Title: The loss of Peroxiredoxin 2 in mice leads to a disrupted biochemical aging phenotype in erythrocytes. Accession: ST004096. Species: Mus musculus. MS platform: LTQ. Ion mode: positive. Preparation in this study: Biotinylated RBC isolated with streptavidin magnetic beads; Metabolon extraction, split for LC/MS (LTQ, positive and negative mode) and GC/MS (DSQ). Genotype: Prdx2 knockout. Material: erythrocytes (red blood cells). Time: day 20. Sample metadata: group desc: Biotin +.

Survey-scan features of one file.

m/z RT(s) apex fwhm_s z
105.0 32 6.1e4 4 -
151.0 33 1.4e5 4 -
147.1 34 1.4e5 3 1
446.8 36 6.0e4 5 -
378.8 37 7.4e4 4 -
107.0 38 7.9e5 4 1
190.9 38 7.2e5 3 1
123.0 38 5.7e5 4 -
168.8 38 3.6e5 4 -
258.9 38 3.5e5 4 1
342.7 38 3.1e5 4 -
326.7 38 3.0e5 4 1
274.9 38 2.8e5 3 1
242.9 38 2.5e5 4 1
207.0 38 2.3e5 4 1
410.7 38 2.1e5 4 -
478.7 38 2.1e5 4 1
494.6 38 2.0e5 4 1
152.9 38 2.0e5 3 -
562.6 38 1.6e5 3 -
630.5 38 1.5e5 4 1
546.6 38 1.5e5 4 1
426.7 38 1.4e5 4 1
462.7 38 1.4e5 4 -
358.7 38 1.3e5 3 -
646.5 38 1.3e5 3 1
578.5 38 1.2e5 3 1
614.5 38 1.1e5 4 1
714.4 38 1.0e5 3 -
510.6 38 1.0e5 4 1
698.5 38 9.4e4 4 1
125.0 38 8.9e4 4 -
782.4 38 8.6e4 3 1
682.5 38 8.1e4 4 1
290.8 38 8.1e4 4 1
798.4 38 7.4e4 2 1
530.7 38 7.2e4 4 1
730.4 38 6.8e4 3 -
496.6 38 6.6e4 4 -
344.8 38 6.1e4 3 -
850.4 38 6.1e4 3 1
662.5 38 5.9e4 4 -
189.2 39 1.2e6 2 -
175.0 39 4.4e5 4 1
227.1 39 1.9e5 4 -
310.8 39 1.7e5 4 1
159.0 39 1.3e5 5 -
417.3 39 7.0e4 5 -
294.9 39 6.6e4 4 1
598.6 39 6.1e4 5 1
814.4 39 5.8e4 2 -
104.1 39 4.0e5 1 1
185.0 39 1.1e5 2 -
147.1 40 1.3e6 2 1
210.1 40 3.3e5 2 -
226.1 40 2.9e5 3 -
397.0 40 1.0e5 3 1
99.2 40 6.6e4 3 -
120.1 40 6.3e4 3 -
285.9 41 9.3e5 3 1
258.1 41 6.2e5 2 1
205.1 41 3.3e5 4 1
339.1 41 1.5e5 2 1
396.1 41 7.8e4 42 -
162.2 41 7.3e4 2 -
472.7 41 5.9e4 3 1
170.1 41 4.1e5 3 1
357.0 41 3.1e5 2 1
285.3 41 3.0e5 4 -
152.1 41 1.4e5 3 -
356.2 41 1.0e5 2 -
374.9 41 9.4e4 3 1
201.3 41 7.5e4 2 -
204.1 41 6.4e4 3 -
338.2 41 5.9e4 2 -
118.1 42 5.1e5 2 1
202.0 42 2.1e5 3 -
176.1 42 1.4e5 2 1
188.0 42 6.0e4 3 -
132.1 44 4.3e5 2 1
116.1 45 1.9e5 2 -
457.1 48 1.5e5 2 1
230.1 48 1.3e5 3 1
335.1 50 1.1e5 3 -
160.1 54 1.9e5 2 1
118.1 61 1.5e5 2 -
204.1 63 9.3e5 2 1
170.0 65 8.0e6 2 1
338.8 65 2.2e5 1 1
338.1 65 5.9e4 2 -
348.1 66 6.2e5 2 1
153.1 68 2.9e7 2 1
304.7 68 5.6e5 2 1
338.1 68 2.2e5 1 1
303.9 68 8.6e4 2 -
546.8 68 6.5e4 2 1
150.1 69 3.7e5 2 -
308.1 70 9.4e6 2 1
614.8 70 5.5e5 2 1
921.6 70 1.3e5 1 1
123.1 70 1.9e5 2 -
137.1 71 1.3e5 4 -
664.0 74 1.7e6 2 1
332.7 74 6.5e4 1 -
262.2 75 1.1e5 2 1
202.2 76 1.4e5 2 1
124.1 78 1.1e6 2 1
107.1 78 5.3e5 3 1
290.1 78 3.7e5 2 1
138.9 78 2.5e5 3 1
129.1 78 7.6e4 3 -
130.1 79 6.0e4 2 -
307.2 81 1.2e7 2 1
186.1 81 9.1e6 2 1
613.1 81 4.8e6 2 1
185.2 81 5.7e5 2 -
371.0 81 8.5e4 2 1
132.1 88 7.7e4 2 -
138.2 90 7.7e4 2 -
135.1 90 3.0e7 2 1
268.8 90 8.2e5 2 1
528.9 90 9.7e4 2 -
268.0 91 1.1e5 2 -
132.2 91 2.8e5 2 1
126.1 93 7.4e4 2 -
169.1 97 1.0e5 4 -
152.1 98 8.0e4 19 -
168.1 100 7.6e4 12 -
100.2 100 7.0e4 2 -
185.1 110 6.6e4 3 -
174.1 111 2.1e7 2 1
347.0 111 5.8e5 2 1
346.3 111 2.6e5 2 -
172.2 112 1.2e5 2 -
531.1 112 7.3e4 2 1
247.1 112 9.4e4 2 1
166.1 113 1.1e5 2 -
195.1 116 7.4e4 25 -
195.9 119 1.1e5 65 -
212.0 119 1.1e5 9 -
531.1 119 1.0e5 2 1
129.1 131 7.0e4 2 -
210.1 133 1.5e7 2 1
419.0 133 8.5e5 2 1
418.3 133 3.2e5 3 -
256.1 135 7.1e4 3 1
130.2 138 7.3e5 7 1
445.1 144 7.5e4 2 1
445.1 147 9.7e4 2 1
394.4 148 7.5e4 4 -
114.1 149 2.5e5 2 1
198.1 154 6.8e4 7 -
197.0 155 1.7e5 2 -
169.1 156 7.8e5 2 -
170.1 156 1.7e5 2 -
191.1 156 1.4e5 2 -
168.1 156 1.5e5 2 -
394.4 157 7.6e4 6 -
185.1 157 9.5e6 2 1
207.1 157 5.7e5 2 1
385.6 157 1.7e5 2 -
457.1 157 1.5e5 3 1
390.2 157 1.1e5 2 -
605.9 157 9.7e4 1 1
367.3 157 7.4e4 3 -
368.8 158 1.9e6 2 1
201.9 158 1.3e6 2 1
201.3 158 4.3e5 3 -
390.9 158 4.2e5 2 1
590.9 158 8.2e4 2 1
344.1 161 6.9e4 2 1
400.7 164 3.4e5 2 1
593.8 164 1.6e5 2 1
595.7 164 9.2e4 2 1
200.1 165 3.6e7 2 1
202.0 165 1.1e7 2 1
398.6 165 4.7e5 2 1
593.1 165 9.3e4 2 -
388.2 171 7.1e4 2 1
244.0 177 9.8e6 2 1
246.0 177 9.0e6 2 1
488.6 177 1.6e5 2 1
486.5 177 1.0e5 1 -
490.6 177 7.9e4 2 1
637.6 177 6.5e4 2 1
197.1 179 1.3e5 2 -
123.1 179 5.9e4 155 -
195.9 180 1.4e5 35 -
432.2 180 6.1e4 2 1
124.1 181 6.5e4 25 -
394.5 186 7.0e4 4 -
299.1 186 7.2e5 2 1
561.1 186 2.1e5 3 1
563.1 186 7.9e4 4 1
476.2 187 6.3e4 2 1
563.1 190 6.6e4 2 1
234.0 190 6.7e6 2 1
454.9 190 6.2e5 2 1
239.1 190 4.8e5 2 1
449.6 190 2.2e5 3 1
561.1 190 1.5e5 2 1
275.9 190 7.4e4 2 1
448.6 190 6.9e4 2 -
217.1 191 2.6e6 2 1
442.0 195 1.2e5 2 1
327.1 196 2.8e5 2 1
151.1 204 1.3e6 2 1
173.0 204 9.9e4 11 -
150.2 205 1.4e5 3 -
394.4 210 8.1e4 4 -
124.1 211 6.7e4 21 -
239.9 213 1.0e5 3 -
166.1 213 6.1e4 23 -
199.0 213 3.8e6 3 1
182.2 213 1.6e6 2 1
204.1 213 5.8e5 2 1
447.0 213 8.6e4 4 1
181.2 213 5.5e6 2 -
203.1 213 1.7e6 3 -
136.2 213 2.1e5 3 1
382.9 213 1.5e5 2 -
377.7 213 1.5e5 3 -
445.9 213 1.3e5 3 1
360.3 213 1.0e5 3 -
179.3 213 1.0e5 2 -
315.1 213 8.8e4 2 1
383.9 213 8.5e4 2 -
579.0 213 6.8e4 2 -
580.0 213 6.4e4 2 1
198.0 214 1.3e7 2 -
180.2 214 8.4e5 2 -
135.2 214 7.3e5 4 -
360.7 214 1.1e5 2 -
423.2 214 1.0e5 2 -
415.2 214 8.3e4 2 -
202.1 214 2.2e5 2 -
417.3 214 1.2e5 4 1
444.9 214 6.0e4 3 -
196.4 214 2.2e5 2 -
464.0 214 8.6e4 3 1
134.3 214 6.8e4 4 -
394.4 218 6.8e4 3 -
173.0 219 1.1e5 36 -
463.9 219 8.7e4 2 1
316.0 226 9.1e4 2 1
150.1 227 1.9e5 4 -
361.2 234 1.4e5 2 1
206.1 235 8.7e4 2 -
288.2 236 1.1e5 2 1
394.5 242 7.2e4 3 -
211.3 251 2.0e5 2 -
195.9 251 1.5e5 37 -
212.0 251 1.5e6 2 1
195.1 251 3.6e5 2 -
217.1 251 1.4e5 2 -
254.0 251 8.9e4 2 -
278.2 253 1.0e7 2 1
590.9 253 1.2e5 2 1
394.5 263 9.3e4 7 -
426.1 268 6.2e4 3 1
149.0 268 7.1e4 73 -
226.0 274 8.5e5 2 -
227.0 274 2.8e5 2 1
209.2 274 1.6e5 2 -
231.1 274 1.1e5 2 -
268.0 274 7.5e4 2 -
390.0 276 1.9e5 2 -
389.1 276 1.4e5 2 -
388.2 276 8.9e4 2 -
391.0 276 8.8e4 2 1
514.1 276 1.4e5 2 1
330.9 277 3.7e5 2 -
332.0 277 2.3e5 2 -
314.2 277 1.5e5 2 -
268.2 277 1.1e5 2 -
336.2 277 9.4e4 2 -
333.0 277 8.6e4 2 -
315.1 277 8.4e4 2 -
269.2 277 6.8e4 2 -
337.2 277 5.9e4 2 -
330.1 278 9.4e4 3 -
615.2 279 5.1e5 2 1
394.4 280 8.8e4 4 -
223.0 281 3.1e5 2 1
245.1 281 6.5e4 2 -
440.2 284 6.5e4 2 1
585.4 284 6.1e4 2 1
603.1 284 8.9e4 2 1
611.9 285 1.3e5 2 -
484.2 285 8.7e4 2 1
612.7 285 8.5e4 2 1
760.0 285 6.2e4 3 -
621.6 285 1.2e5 2 -
394.5 285 1.0e5 8 -
629.4 286 1.7e5 2 1
620.6 286 1.3e5 2 -
638.2 286 2.0e5 2 1
631.3 286 8.4e4 2 1
793.3 286 6.8e4 2 -
782.1 286 6.0e4 2 1
647.1 287 1.9e5 2 1
804.3 287 8.5e4 2 1
643.6 287 7.3e4 3 -
655.9 287 1.9e5 2 1
649.0 287 1.1e5 2 1
171.2 287 9.7e4 2 -
188.1 287 8.2e4 2 -
549.5 287 8.0e4 2 -
652.6 287 6.3e4 2 -
664.7 287 2.0e5 2 -
665.5 287 1.7e5 3 1
556.9 287 1.3e5 2 1
661.1 287 8.7e4 1 1
158.2 287 8.6e4 2 -
674.4 288 2.3e5 2 1
673.4 288 1.8e5 1 -
564.2 288 9.9e4 2 -
572.1 288 8.8e4 3 -
670.0 288 8.7e4 2 1
573.1 288 7.4e4 3 1
565.9 288 7.1e4 2 1
837.1 288 6.2e4 2 1
682.2 288 2.1e5 2 1
579.6 288 2.1e5 2 1
571.7 288 2.1e5 2 1
244.2 288 1.3e5 2 -
859.3 288 1.3e5 1 1
693.1 288 1.2e5 2 -
256.0 288 1.1e5 3 -
848.3 288 9.5e4 2 1
614.2 289 2.8e5 2 -
691.2 289 2.7e5 2 -
586.3 289 2.4e5 2 -
700.8 289 1.7e5 2 1
684.0 289 1.6e5 2 1
583.4 289 1.2e5 2 1
870.2 289 1.0e5 2 -
576.2 289 8.9e4 1 -
644.7 289 8.8e4 4 -
696.4 289 7.3e4 2 1
616.2 289 3.1e6 2 1
718.5 289 2.2e5 2 1
594.3 289 2.2e5 2 -
593.5 289 2.1e5 2 -
709.7 289 1.5e5 1 -
714.1 289 1.2e5 2 -
602.8 289 1.1e5 2 -
705.0 289 1.1e5 2 1
646.2 289 1.1e5 2 -
591.0 289 7.9e4 2 -
695.0 289 6.1e4 2 -
601.0 289 2.7e5 2 -
717.6 289 2.4e5 3 -
608.3 289 2.2e5 2 -
736.1 289 2.0e5 2 1
598.4 289 1.2e5 2 -
448.1 289 1.1e5 2 1
722.8 289 9.1e4 2 -
724.7 289 7.0e4 1 -
623.0 290 4.1e5 2 -
744.0 290 3.7e5 2 1
735.0 290 2.6e5 2 -
726.3 290 2.5e5 2 -
727.6 290 1.0e5 2 -
612.8 290 8.9e4 2 -
749.4 290 8.3e4 2 -
731.6 290 8.2e4 2 -
925.3 290 7.2e4 2 -
630.4 290 3.1e5 2 1
638.4 290 2.0e5 2 1
631.9 290 1.7e5 2 1
752.7 290 1.6e5 2 -
761.6 290 1.6e5 1 1
753.7 290 1.4e5 2 1
624.6 290 1.1e5 2 -
627.7 290 1.1e5 2 -
228.2 290 1.0e5 2 -
620.3 290 7.8e4 2 -
758.2 290 6.3e4 2 -
635.7 290 5.9e4 2 -
645.2 291 3.8e5 2 -
637.6 291 2.6e5 2 -
652.4 291 2.5e5 2 1
659.7 291 1.5e5 3 -
770.4 291 1.2e5 2 -
642.1 291 7.4e4 1 1
634.7 291 6.7e4 2 -
568.0 291 6.5e4 3 -
668.5 291 9.6e4 3 -
796.7 291 7.9e4 1 -
788.9 291 7.3e4 2 -
784.2 291 6.7e4 2 1
780.1 291 6.4e4 3 -
671.5 291 5.9e4 2 -
674.5 291 1.1e5 2 -
587.8 291 9.4e4 2 -
581.2 291 9.3e4 2 1
689.8 291 9.2e4 1 -
593.2 291 8.5e4 2 -
682.3 291 8.0e4 3 -
